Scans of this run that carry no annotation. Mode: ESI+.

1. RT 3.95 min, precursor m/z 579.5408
577.333(100) / 265.166(91) / 199.134(70) / 534.316(64) / 243.147(63) / 287.172(61) / 426.181(60) / 577.663(60) / 575.987(59) / 221.139(58) / 455.947(58) / 576.684(58) / 398.226(56) / 203.141(55)

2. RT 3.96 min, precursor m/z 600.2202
597.367(100) / 579.358(94) / 598.352(68) / 133.084(64) / 179.065(63) / 309.700(60) / 494.143(58) / 461.231(56) / 591.999(55) / 598.027(54) / 578.004(53) / 598.684(52) / 230.052(51) / 242.084(51)

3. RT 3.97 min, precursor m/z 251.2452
249.144(100) / 82.908(20) / 197.954(19) / 195.114(18) / 214.084(17) / 235.139(17) / 147.116(17) / 220.085(17) / 163.024(17) / 210.207(17) / 236.798(16) / 98.971(15) / 113.004(15) / 140.963(15)

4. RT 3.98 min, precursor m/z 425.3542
423.195(100) / 423.237(76) / 337.114(75) / 261.161(71) / 335.148(71) / 183.111(62) / 355.081(61) / 209.115(59) / 407.254(59) / 207.068(58) / 351.222(58) / 387.847(56) / 167.083(55) / 259.056(55)

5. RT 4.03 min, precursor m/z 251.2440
249.144(100) / 220.021(37) / 165.091(28) / 158.969(27) / 207.983(26) / 232.100(24) / 130.058(22) / 95.083(21) / 131.081(20) / 249.110(20) / 163.077(18) / 182.125(17) / 76.084(15) / 151.050(13)

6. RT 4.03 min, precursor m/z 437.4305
435.235(100) / 435.276(51) / 233.080(34) / 359.244(34) / 181.087(30) / 288.796(30) / 334.111(29) / 435.171(29) / 233.150(27) / 296.157(27) / 306.191(27) / 285.082(27) / 420.276(27) / 205.083(26)

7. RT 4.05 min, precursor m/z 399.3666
397.228(100) / 267.199(71) / 345.209(71) / 281.123(68) / 397.293(63) / 119.085(59) / 362.215(59) / 363.185(58) / 380.255(58) / 397.678(58) / 397.789(56) / 167.068(54) / 365.209(54) / 187.145(51)

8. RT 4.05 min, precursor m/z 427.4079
298.115(100) / 299.177(85) / 351.210(82) / 151.077(79) / 291.066(79) / 412.156(79) / 265.180(77) / 269.170(77) / 94.071(76) / 191.069(76) / 210.091(76) / 363.124(76) / 425.206(76) / 177.048(74)

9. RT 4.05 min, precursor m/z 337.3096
335.179(100) / 325.116(83) / 93.068(75) / 282.160(75) / 111.127(72) / 235.089(72) / 219.012(69) / 183.106(68) / 158.959(65) / 275.168(63) / 211.102(62) / 292.143(62) / 332.727(62) / 335.219(61)

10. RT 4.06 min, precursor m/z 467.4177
465.277(100) / 251.126(91) / 435.266(44) / 243.085(43) / 465.158(43) / 445.097(42) / 277.145(40) / 146.033(40) / 285.132(40) / 149.869(38) / 252.127(38) / 379.197(37) / 341.098(36) / 249.160(36)

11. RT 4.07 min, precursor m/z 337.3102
335.188(100) / 274.135(95) / 109.025(84) / 197.051(80) / 249.147(78) / 237.107(77) / 318.140(77) / 185.123(75) / 330.722(75) / 195.067(73) / 150.063(70) / 254.077(70) / 321.139(70) / 125.098(69)

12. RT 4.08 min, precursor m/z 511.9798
243.151(100) / 493.249(66) / 510.311(57) / 241.101(50) / 500.710(48) / 243.119(45) / 419.157(44) / 509.268(44) / 257.090(43) / 509.306(43) / 233.077(39) / 381.299(39) / 217.082(38) / 325.105(38)

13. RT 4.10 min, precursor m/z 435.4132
401.221(100) / 144.079(88) / 319.159(87) / 227.130(86) / 327.377(86) / 244.017(83) / 213.110(75) / 285.176(71) / 317.136(71) / 400.663(71) / 341.208(70) / 220.186(68) / 263.126(68) / 399.243(68)

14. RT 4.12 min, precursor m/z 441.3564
140.177(100) / 387.224(95) / 181.047(93) / 382.081(90) / 363.211(87) / 261.052(85) / 425.331(85) / 96.083(82) / 239.152(82) / 425.225(82) / 439.184(82) / 231.122(80) / 411.146(80) / 304.866(78)

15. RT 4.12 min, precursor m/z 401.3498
192.080(100) / 365.228(100) / 384.222(91) / 143.109(86) / 151.077(81) / 151.912(80) / 251.165(80) / 363.213(80) / 251.102(78) / 383.163(78) / 357.120(76) / 367.208(76) / 135.082(73) / 323.181(73)

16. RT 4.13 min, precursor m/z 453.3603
451.265(100) / 335.177(15) / 267.149(12) / 393.225(11) / 412.119(10) / 155.097(10) / 271.093(10) / 306.132(10) / 325.102(10) / 137.057(9) / 307.146(9) / 225.120(9) / 367.181(9) / 156.080(9)

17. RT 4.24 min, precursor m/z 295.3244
277.212(100) / 231.209(83) / 229.111(52) / 119.087(51) / 208.117(51) / 293.244(51) / 257.243(50) / 293.173(50) / 160.136(47) / 259.205(46) / 139.113(44) / 193.125(44) / 179.108(43) / 253.086(42)

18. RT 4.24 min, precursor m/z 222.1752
151.064(100) / 112.052(98) / 146.059(87) / 201.090(84) / 103.051(76) / 204.152(75) / 171.029(73) / 199.055(69) / 91.050(65) / 205.126(65) / 186.838(64) / 170.901(49) / 182.047(49) / 182.899(40)

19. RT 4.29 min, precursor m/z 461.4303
284.148(100) / 299.098(92) / 441.251(92) / 93.064(90) / 374.091(87) / 406.274(87) / 97.098(85) / 211.084(85) / 225.087(82) / 400.655(82) / 165.050(80) / 377.246(80) / 446.252(80) / 328.133(78)

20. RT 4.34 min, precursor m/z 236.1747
227.058(100) / 217.087(73) / 101.057(71) / 173.030(66) / 197.114(66) / 193.113(63) / 234.107(63) / 199.128(58) / 145.002(55) / 130.998(53) / 142.016(53) / 209.079(53) / 199.075(51) / 179.219(48)

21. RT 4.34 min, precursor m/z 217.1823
199.135(100) / 153.096(72) / 144.139(67) / 197.181(56) / 177.005(51) / 215.095(51) / 129.056(49) / 215.124(49) / 158.104(41) / 175.800(14)

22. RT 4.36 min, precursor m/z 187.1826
151.142(100) / 182.237(98) / 185.122(96) / 131.000(94) / 165.113(88) / 170.082(81) / 101.038(77) / 171.192(65) / 170.030(54) / 148.180(46) / 145.965(44) / 128.075(29) / 105.931(23)

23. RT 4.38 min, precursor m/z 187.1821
185.106(100) / 156.069(56) / 145.930(53) / 127.169(52) / 170.085(52) / 185.038(49) / 146.107(47) / 170.020(47) / 98.983(46) / 159.094(44) / 145.103(43) / 165.113(43) / 128.947(42) / 97.986(41)

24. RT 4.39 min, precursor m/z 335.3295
333.212(100) / 280.106(51) / 137.056(44) / 333.163(44) / 236.099(44) / 153.086(40) / 228.247(39) / 191.107(38) / 128.061(38) / 223.129(38) / 183.102(37) / 293.200(37) / 199.077(36) / 109.102(32)

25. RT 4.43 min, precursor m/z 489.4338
301.163(100) / 155.099(38) / 209.115(37) / 245.167(35) / 471.262(35) / 309.138(33) / 487.271(33) / 181.046(31) / 227.128(29) / 296.134(29) / 422.691(29) / 245.135(28) / 304.107(26) / 487.339(26)

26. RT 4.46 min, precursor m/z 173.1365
171.101(100) / 139.123(79) / 158.117(75) / 113.090(64) / 107.082(60) / 125.092(58) / 171.058(58) / 157.013(57) / 131.929(54) / 159.076(54) / 158.016(52)

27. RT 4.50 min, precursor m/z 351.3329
349.199(100) / 251.204(41) / 183.094(39) / 235.137(39) / 179.064(38) / 301.154(37) / 130.998(36) / 329.650(36) / 269.185(34) / 325.290(34) / 311.044(34) / 335.208(34) / 183.070(33) / 249.143(33)

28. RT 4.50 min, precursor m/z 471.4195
133.097(100) / 105.074(98) / 169.100(89) / 422.204(82) / 429.389(78) / 210.110(75) / 351.202(75) / 383.126(75) / 468.216(75) / 319.136(74) / 402.236(74) / 468.310(74) / 213.097(71) / 424.681(69)

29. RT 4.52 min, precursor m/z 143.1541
131.963(100) / 126.984(97) / 121.961(73) / 105.947(62) / 103.954(59) / 123.967(52) / 125.095(45) / 125.980(14)

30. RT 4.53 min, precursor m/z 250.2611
248.123(100) / 241.112(98) / 207.007(96) / 208.949(96) / 243.183(96) / 211.063(89) / 224.132(85) / 233.100(85) / 203.069(83) / 172.008(81) / 193.120(81) / 105.070(77) / 129.090(74)

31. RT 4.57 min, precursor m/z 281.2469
211.074(100) / 223.111(76) / 266.249(72) / 139.125(67) / 193.100(55) / 265.139(54) / 133.102(51) / 197.094(51) / 171.108(50) / 249.102(50) / 197.058(49) / 240.976(47) / 251.103(47) / 194.062(46)

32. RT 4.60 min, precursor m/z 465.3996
463.239(100) / 210.139(58) / 340.181(57) / 163.081(54) / 165.095(54) / 235.060(54) / 253.078(54) / 189.123(53) / 267.168(53) / 375.653(53) / 407.175(48) / 187.068(47) / 364.188(47) / 195.138(45)

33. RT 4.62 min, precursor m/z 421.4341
419.251(100) / 101.054(85) / 163.115(65) / 206.091(64) / 123.047(62) / 133.106(62) / 375.696(62) / 335.227(57) / 419.322(57) / 111.118(55) / 249.127(54) / 296.189(54) / 194.117(52) / 360.688(52)

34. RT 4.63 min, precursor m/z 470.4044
455.380(100) / 97.097(96) / 325.207(91) / 331.112(89) / 255.082(86) / 450.256(82) / 467.824(82) / 161.070(80) / 228.135(80) / 455.265(80) / 227.125(79) / 135.116(77) / 177.055(73) / 362.235(71)

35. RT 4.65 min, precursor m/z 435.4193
433.262(100) / 365.131(54) / 382.242(51) / 249.099(48) / 304.166(48) / 371.136(48) / 188.121(47) / 333.132(46) / 271.121(45) / 245.140(44) / 366.676(44) / 263.160(43) / 175.106(43) / 184.073(41)

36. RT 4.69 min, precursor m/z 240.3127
221.107(100) / 200.123(95) / 221.157(88) / 207.887(86) / 209.082(76) / 201.908(74) / 224.141(74) / 111.077(71) / 133.083(70) / 105.088(65) / 207.070(62) / 211.133(58) / 186.992(56) / 205.085(56)

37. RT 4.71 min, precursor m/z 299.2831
257.247(100) / 240.235(86) / 208.073(31) / 239.237(25) / 117.091(24) / 147.080(23) / 242.244(23) / 267.149(22) / 239.139(22) / 144.081(20) / 181.006(19) / 146.901(19) / 133.104(18) / 241.229(18)

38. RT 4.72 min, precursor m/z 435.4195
433.255(100) / 211.040(42) / 189.082(39) / 169.017(38) / 193.056(38) / 153.059(36) / 300.120(36) / 361.800(36) / 222.064(34) / 377.240(34) / 310.182(33) / 219.141(32) / 342.704(31) / 401.227(31)

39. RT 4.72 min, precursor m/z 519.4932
517.306(100) / 426.717(45) / 378.254(43) / 125.104(42) / 483.280(42) / 191.098(39) / 151.111(37) / 484.326(37) / 507.987(37) / 375.203(36) / 167.067(35) / 295.152(35) / 367.213(35) / 231.124(34)

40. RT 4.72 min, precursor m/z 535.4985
533.307(100) / 190.057(30) / 245.279(29) / 343.160(28) / 96.096(28) / 520.145(28) / 121.062(26) / 279.151(26) / 307.160(26) / 525.172(26) / 283.168(26) / 315.666(26) / 130.941(25) / 293.118(25)

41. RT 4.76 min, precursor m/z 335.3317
246.118(100) / 123.045(94) / 333.195(94) / 200.114(92) / 240.180(90) / 289.119(90) / 264.974(88) / 174.104(86) / 266.132(84) / 279.155(80) / 318.220(80) / 244.199(78) / 293.013(76) / 148.078(72)

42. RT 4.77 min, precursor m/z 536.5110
191.104(100) / 419.241(84) / 391.242(79) / 161.064(77) / 171.822(77) / 518.309(75) / 533.317(75) / 94.043(70) / 234.092(65) / 235.097(65) / 501.273(65) / 510.299(65) / 207.113(63) / 295.115(62)

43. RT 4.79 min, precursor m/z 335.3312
319.261(100) / 198.082(85) / 236.105(85) / 244.965(75) / 131.865(74) / 202.121(72) / 147.075(67) / 169.115(67) / 125.057(66) / 225.104(66) / 319.186(64) / 325.125(64) / 316.285(62) / 241.081(61)

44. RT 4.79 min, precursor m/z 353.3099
351.216(100) / 152.056(84) / 353.305(83) / 135.076(71) / 211.098(66) / 244.050(65) / 138.083(64) / 295.115(60) / 184.070(58) / 191.949(56) / 203.981(55) / 239.129(55) / 331.184(55) / 148.005(53)

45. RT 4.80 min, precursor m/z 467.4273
465.240(100) / 123.042(95) / 209.117(94) / 311.125(78) / 147.116(77) / 362.152(77) / 279.208(74) / 189.126(72) / 239.203(72) / 289.102(72) / 314.186(72) / 422.081(72) / 380.079(71) / 328.229(68)

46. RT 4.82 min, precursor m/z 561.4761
559.315(100) / 513.654(90) / 371.143(65) / 543.289(59) / 501.007(55) / 157.085(53) / 303.088(53) / 188.101(52) / 223.106(52) / 141.092(51) / 231.109(51) / 375.107(51) / 355.114(49) / 147.082(47)

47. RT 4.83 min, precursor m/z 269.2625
223.130(100) / 267.157(87) / 224.136(46) / 182.177(32) / 139.060(29) / 260.190(29) / 239.148(27) / 127.116(26) / 226.106(26) / 214.127(25) / 249.106(25) / 251.246(23) / 249.197(21) / 183.065(20)

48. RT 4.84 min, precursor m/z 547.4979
377.156(100) / 359.126(98) / 232.120(97) / 318.078(95) / 287.143(91) / 199.094(86) / 306.152(84) / 356.205(84) / 125.095(83) / 268.109(81) / 311.150(80) / 387.244(80) / 480.310(80) / 511.361(78)

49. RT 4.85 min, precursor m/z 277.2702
123.082(100) / 207.102(87) / 179.070(86) / 148.112(83) / 237.027(76) / 246.990(76) / 248.155(73) / 149.053(71) / 275.167(68) / 147.017(67) / 165.098(67) / 222.102(62) / 269.313(62) / 253.075(60)

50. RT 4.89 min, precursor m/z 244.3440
188.085(100) / 182.121(98) / 195.080(86) / 209.235(75) / 202.064(68) / 191.082(63) / 173.134(59) / 216.071(44) / 225.176(37)

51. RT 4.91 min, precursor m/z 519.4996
517.280(100) / 363.206(56) / 420.003(51) / 517.306(51) / 378.196(49) / 503.322(48) / 245.969(47) / 247.125(47) / 137.063(45) / 229.074(40) / 486.250(40) / 227.064(39) / 463.017(39) / 307.196(38)

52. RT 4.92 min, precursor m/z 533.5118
369.222(100) / 497.323(97) / 429.228(81) / 472.038(78) / 408.289(74) / 531.307(74) / 515.325(71) / 506.325(69) / 316.285(66) / 365.150(66) / 406.730(66) / 392.215(65) / 528.309(65) / 226.977(64)

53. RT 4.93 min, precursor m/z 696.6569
421.276(100) / 215.141(90) / 182.070(83) / 455.291(79) / 175.072(78) / 581.101(78) / 672.832(78) / 654.385(75) / 403.203(73) / 556.234(73) / 605.678(73) / 693.615(73) / 694.920(73) / 207.076(70)

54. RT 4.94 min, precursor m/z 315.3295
280.258(100) / 184.903(60) / 260.225(59) / 254.032(50) / 221.125(50) / 313.193(50) / 184.178(42) / 230.290(42) / 216.126(41) / 279.245(41) / 161.091(40) / 251.123(40) / 235.232(38) / 171.103(36)

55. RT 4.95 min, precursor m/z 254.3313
171.992(100) / 232.217(69) / 121.917(66) / 209.100(64) / 224.240(62) / 237.238(59) / 175.146(43) / 151.909(9)

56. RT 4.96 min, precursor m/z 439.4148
437.208(100) / 437.291(95) / 421.248(82) / 330.681(59) / 149.133(57) / 379.183(56) / 173.074(55) / 419.199(55) / 428.701(54) / 394.070(52) / 158.069(51) / 239.050(51) / 315.072(51) / 395.161(51)

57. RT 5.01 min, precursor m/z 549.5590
547.359(100) / 475.687(42) / 282.701(40) / 547.286(37) / 285.198(37) / 489.354(36) / 262.110(34) / 225.150(32) / 518.292(32) / 491.319(30) / 535.327(30) / 348.230(29) / 163.072(28) / 456.745(28)

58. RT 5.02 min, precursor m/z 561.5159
525.304(100) / 543.313(90) / 415.232(88) / 373.220(87) / 387.238(74) / 559.316(62) / 228.133(52) / 355.217(52) / 401.219(51) / 523.324(47) / 457.141(36) / 231.124(36) / 121.099(34) / 423.281(34)

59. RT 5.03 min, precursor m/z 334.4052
316.279(100) / 308.664(72) / 259.138(67) / 280.267(65) / 314.861(65) / 332.317(64) / 184.887(60) / 189.129(60) / 174.181(59) / 252.086(58) / 223.100(52) / 300.210(52) / 299.097(50) / 285.222(49)

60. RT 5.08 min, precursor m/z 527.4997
107.087(100) / 175.977(100) / 317.136(98) / 373.168(97) / 308.108(95) / 435.104(90) / 205.086(88) / 182.974(86) / 121.102(81) / 335.243(80) / 297.098(78) / 465.244(78) / 512.241(78) / 215.066(76)

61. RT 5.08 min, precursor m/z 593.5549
591.318(100) / 371.176(50) / 118.114(48) / 291.157(47) / 339.214(47) / 377.182(46) / 187.107(46) / 247.060(46) / 275.194(44) / 329.211(44) / 386.117(44) / 199.126(43) / 519.331(42) / 319.191(41)

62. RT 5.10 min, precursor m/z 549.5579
547.355(100) / 547.279(68) / 529.337(57) / 77.947(43) / 190.088(42) / 229.805(39) / 144.106(38) / 387.232(38) / 529.177(38) / 544.282(38) / 149.020(37) / 331.146(37) / 335.148(37) / 269.222(36)

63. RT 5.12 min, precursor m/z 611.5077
111.046(100) / 390.816(97) / 395.210(97) / 406.159(92) / 581.099(92) / 227.123(87) / 351.256(87) / 555.744(87) / 125.089(85) / 471.734(85) / 609.340(85) / 212.092(84) / 428.234(82) / 594.413(80)

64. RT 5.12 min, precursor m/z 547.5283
387.235(100) / 545.340(84) / 529.342(64) / 217.142(63) / 369.224(63) / 212.243(61) / 388.245(60) / 207.143(51) / 409.285(51) / 211.993(48) / 436.172(48) / 491.259(48) / 208.115(47) / 462.236(47)

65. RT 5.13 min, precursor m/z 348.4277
330.303(100) / 307.264(34) / 252.172(31) / 243.005(30) / 346.166(27) / 229.130(26) / 105.069(26) / 289.013(24) / 337.126(24) / 193.113(22) / 332.306(22) / 339.721(21) / 315.201(21) / 329.916(20)

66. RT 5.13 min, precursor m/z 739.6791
711.614(100) / 737.369(88) / 670.788(75) / 710.351(75) / 107.085(69) / 305.234(68) / 381.241(66) / 403.277(66) / 548.823(65) / 223.137(62) / 493.519(62) / 539.743(62) / 149.097(60) / 249.151(60)

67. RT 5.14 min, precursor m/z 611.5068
608.352(100) / 494.678(77) / 605.682(72) / 285.125(69) / 404.264(69) / 437.241(69) / 502.819(67) / 189.121(60) / 235.169(59) / 137.055(57) / 446.492(57) / 595.369(57) / 159.115(56) / 593.365(56)

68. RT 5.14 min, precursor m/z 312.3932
297.205(100) / 182.125(73) / 215.076(72) / 244.266(64) / 310.177(61) / 208.141(59) / 269.079(59) / 272.061(57) / 123.078(55) / 254.249(55) / 165.050(54) / 197.974(54) / 251.165(54) / 179.985(53)

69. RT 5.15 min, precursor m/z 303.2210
301.133(100) / 257.055(97) / 156.043(92) / 285.272(92) / 217.076(90) / 147.044(75) / 211.067(70) / 282.170(70) / 148.981(68) / 143.998(66) / 285.162(66) / 256.258(64) / 267.176(64) / 267.134(54)

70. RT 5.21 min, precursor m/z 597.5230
595.342(100) / 437.211(35) / 583.302(30) / 227.131(29) / 173.096(27) / 559.244(27) / 113.061(26) / 211.093(26) / 278.130(25) / 586.165(24) / 588.866(24) / 313.060(23) / 385.058(23) / 549.163(23)

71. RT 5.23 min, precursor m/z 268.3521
250.248(100) / 238.256(90) / 207.154(78) / 248.115(71) / 121.106(70) / 249.138(69) / 227.077(66) / 111.960(64) / 170.205(62) / 184.193(60) / 266.140(60) / 138.981(52) / 139.112(52) / 239.252(52)

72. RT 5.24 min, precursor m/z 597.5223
595.339(100) / 594.327(48) / 559.239(40) / 97.063(40) / 447.174(37) / 194.001(35) / 369.270(35) / 227.119(35) / 387.165(33) / 155.090(32) / 501.210(32) / 406.006(31) / 381.226(31) / 537.148(31)

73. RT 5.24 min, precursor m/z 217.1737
173.075(100) / 184.195(89) / 167.037(77) / 215.046(67) / 139.994(63) / 111.119(47) / 207.868(46) / 199.171(28) / 173.159(25) / 181.183(25) / 121.968(18)

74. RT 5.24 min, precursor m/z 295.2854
160.132(100) / 293.243(39) / 210.031(26) / 259.171(23) / 161.134(22) / 167.107(22) / 222.145(22) / 195.017(21) / 257.253(21) / 289.199(21) / 133.105(20) / 143.104(20) / 196.133(20) / 239.238(20)

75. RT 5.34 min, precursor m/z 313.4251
268.258(100) / 292.164(51) / 197.045(50) / 249.060(50) / 290.164(49) / 258.189(45) / 267.076(44) / 93.041(44) / 209.061(42) / 211.137(40) / 260.150(39) / 95.085(38) / 284.149(38) / 133.114(37)

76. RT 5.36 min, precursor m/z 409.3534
407.249(100) / 126.826(79) / 407.713(67) / 385.208(66) / 360.173(57) / 310.205(56) / 171.073(55) / 225.118(55) / 196.125(51) / 271.137(51) / 320.103(50) / 157.098(49) / 191.034(49) / 371.200(49)

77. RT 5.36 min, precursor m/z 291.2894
160.133(100) / 271.283(50) / 273.219(39) / 112.112(26) / 199.860(26) / 142.116(26) / 227.258(26) / 108.010(25) / 159.123(25) / 235.169(25) / 100.995(24) / 193.080(23) / 144.104(23) / 255.135(23)

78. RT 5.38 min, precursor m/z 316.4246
282.281(100) / 300.285(73) / 314.321(67) / 97.906(54) / 162.098(45) / 199.834(43) / 135.117(41) / 224.936(40) / 231.104(40) / 314.300(40) / 98.857(40) / 163.111(40) / 286.236(40) / 167.071(39)

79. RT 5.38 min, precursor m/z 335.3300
333.202(100) / 260.169(58) / 293.226(49) / 218.121(46) / 293.185(44) / 275.257(42) / 319.181(38) / 320.231(38) / 207.094(38) / 258.864(38) / 130.999(37) / 292.110(37) / 242.922(33) / 274.918(32)

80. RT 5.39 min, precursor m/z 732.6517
730.425(100) / 562.100(57) / 729.412(56) / 151.116(51) / 554.282(50) / 465.279(49) / 565.374(48) / 726.249(45) / 121.063(42) / 305.207(41) / 321.203(41) / 570.011(41) / 666.868(41) / 165.048(40)

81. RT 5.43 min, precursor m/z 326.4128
285.278(100) / 294.024(44) / 217.117(40) / 221.114(39) / 101.887(39) / 135.082(35) / 118.920(32) / 223.199(31) / 289.229(31) / 258.880(31) / 324.188(31) / 263.169(30) / 308.141(30) / 308.190(30)

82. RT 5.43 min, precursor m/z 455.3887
453.276(100) / 323.053(81) / 175.113(80) / 289.162(68) / 394.289(62) / 193.229(58) / 393.975(58) / 430.221(57) / 453.347(57) / 205.172(56) / 297.175(56) / 142.969(54) / 176.064(54) / 111.077(51)

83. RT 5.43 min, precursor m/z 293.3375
160.135(100) / 284.082(86) / 175.131(75) / 291.161(71) / 151.114(65) / 219.101(58) / 279.186(58) / 277.252(55) / 190.990(54) / 255.275(54) / 232.119(53) / 241.296(53) / 277.218(53) / 291.189(53)

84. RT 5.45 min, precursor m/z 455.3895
155.104(100) / 324.829(75) / 321.242(66) / 145.017(65) / 229.082(63) / 409.309(63) / 159.105(60) / 230.947(60) / 389.232(59) / 397.151(59) / 218.056(57) / 395.131(57) / 407.070(57) / 249.104(56)

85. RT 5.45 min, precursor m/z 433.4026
237.146(100) / 431.283(44) / 367.246(42) / 287.219(41) / 108.053(38) / 337.188(37) / 344.735(36) / 336.217(34) / 217.079(33) / 175.990(32) / 191.135(30) / 205.086(30) / 95.048(30) / 225.124(30)

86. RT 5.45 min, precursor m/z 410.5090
352.103(100) / 363.151(95) / 356.189(94) / 105.069(84) / 123.048(83) / 243.036(81) / 374.196(75) / 160.920(73) / 217.155(72) / 250.223(69) / 351.182(66) / 335.203(64) / 340.114(64) / 212.971(63)

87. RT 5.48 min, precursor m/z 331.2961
305.669(100) / 279.239(98) / 294.092(91) / 313.254(88) / 125.124(86) / 227.050(79) / 227.167(79) / 245.066(79) / 254.151(75) / 277.215(71) / 237.224(68) / 313.289(64) / 137.094(62) / 329.230(61)

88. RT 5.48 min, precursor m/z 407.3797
405.223(100) / 364.688(20) / 389.228(17) / 372.930(17) / 132.965(16) / 211.070(16) / 390.072(16) / 348.253(15) / 107.083(14) / 349.212(14) / 195.089(14) / 345.241(14) / 347.114(14) / 399.203(14)

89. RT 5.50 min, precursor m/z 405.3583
386.184(100) / 403.275(100) / 312.135(97) / 370.180(84) / 293.158(83) / 203.034(81) / 339.101(81) / 381.175(81) / 341.131(78) / 398.714(78) / 403.251(78) / 223.134(76) / 337.110(76) / 237.117(74)

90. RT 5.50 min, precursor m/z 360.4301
343.244(100) / 171.805(76) / 136.178(72) / 295.185(68) / 211.102(65) / 340.293(65) / 344.251(61) / 295.274(58) / 170.000(52) / 161.099(51) / 199.064(51) / 349.212(51) / 201.147(49) / 323.114(49)

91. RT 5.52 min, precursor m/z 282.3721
264.268(100) / 272.146(58) / 124.054(57) / 173.078(53) / 228.829(53) / 252.265(53) / 125.093(47) / 211.200(47) / 135.116(43) / 240.197(43) / 280.198(42) / 202.895(40) / 247.242(40) / 265.274(40)

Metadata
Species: Homo sapiens
Mass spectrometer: maXis
Preparation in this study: Moist swabs (50% ethanol), extracted in ethanol-water (1:1); reverse-phase C18 LC, ESI positive, Bruker maXis Impact MS/MS.
Method: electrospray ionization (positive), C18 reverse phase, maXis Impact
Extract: ethanol-water (1:1)
Material: skin swab
Clinical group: healthy
Study: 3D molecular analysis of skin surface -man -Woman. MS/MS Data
